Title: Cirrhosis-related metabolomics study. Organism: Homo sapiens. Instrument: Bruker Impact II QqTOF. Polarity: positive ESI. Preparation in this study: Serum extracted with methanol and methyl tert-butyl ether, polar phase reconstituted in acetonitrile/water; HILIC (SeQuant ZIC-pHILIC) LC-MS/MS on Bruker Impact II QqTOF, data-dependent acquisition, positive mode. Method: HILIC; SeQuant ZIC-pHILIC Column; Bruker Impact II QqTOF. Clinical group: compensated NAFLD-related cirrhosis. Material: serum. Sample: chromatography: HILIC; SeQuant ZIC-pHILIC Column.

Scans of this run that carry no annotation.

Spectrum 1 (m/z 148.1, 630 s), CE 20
mz, Intensity
84.0, 1000
102.1, 257
130.1, 134
85.1, 42

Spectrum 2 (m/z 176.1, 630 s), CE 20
mz, Intensity
70.1, 1000
113.1, 469
159.1, 398
114.1, 76
115.1, 66
116.1, 66

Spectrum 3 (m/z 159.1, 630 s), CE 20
mz, Intensity
70.1, 1000
113.1, 424
114.1, 76
71.1, 62
159.1, 58

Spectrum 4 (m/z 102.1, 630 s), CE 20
mz, Intensity
84.0, 1000

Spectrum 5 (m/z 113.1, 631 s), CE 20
mz, Intensity
70.1, 1000
113.1, 144

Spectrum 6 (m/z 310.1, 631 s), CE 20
mz, Intensity
292.1, 1000
97.0, 342
274.1, 256
148.1, 228
130.1, 199
84.0, 183
293.1, 178
114.1, 170
226.1, 159
246.1, 121
310.1, 116
85.0, 108
102.1, 108
127.0, 96
142.1, 93
160.1, 88
161.1, 83
87.0, 67

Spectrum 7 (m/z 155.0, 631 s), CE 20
mz, Intensity
70.1, 1000

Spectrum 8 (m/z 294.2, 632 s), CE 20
mz, Intensity
148.1, 1000
130.1, 334
84.0, 284
102.1, 229
276.2, 126
149.1, 57
230.1, 46

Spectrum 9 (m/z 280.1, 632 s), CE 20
mz, Intensity
133.1, 1000
262.1, 852
148.1, 551
216.1, 425
72.1, 306
244.1, 249
84.0, 203
102.1, 150
130.1, 137
74.0, 133
118.1, 132
130.1, 129
263.1, 120
87.1, 120
198.1, 115
84.1, 93
161.1, 73
116.0, 71
85.0, 65
87.0, 59

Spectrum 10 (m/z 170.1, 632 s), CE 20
mz, Intensity
124.1, 1000
83.1, 212
96.1, 175
109.1, 171
95.1, 152
170.1, 134
97.1, 124
125.1, 97

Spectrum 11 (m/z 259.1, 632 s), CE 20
mz, Intensity
84.0, 1000
115.1, 988

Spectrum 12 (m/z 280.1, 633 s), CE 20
mz, Intensity
133.1, 1000
262.1, 875
148.1, 536
72.1, 311
216.1, 299
244.1, 266
87.1, 204
118.1, 188
84.0, 179
130.1, 168
102.1, 143
130.1, 128
84.1, 127
263.1, 125
74.0, 114
87.0, 108
198.1, 103
161.1, 84
234.1, 74
97.0, 74
114.1, 72
217.1, 63
280.1, 59
102.1, 57
116.0, 55
85.0, 54
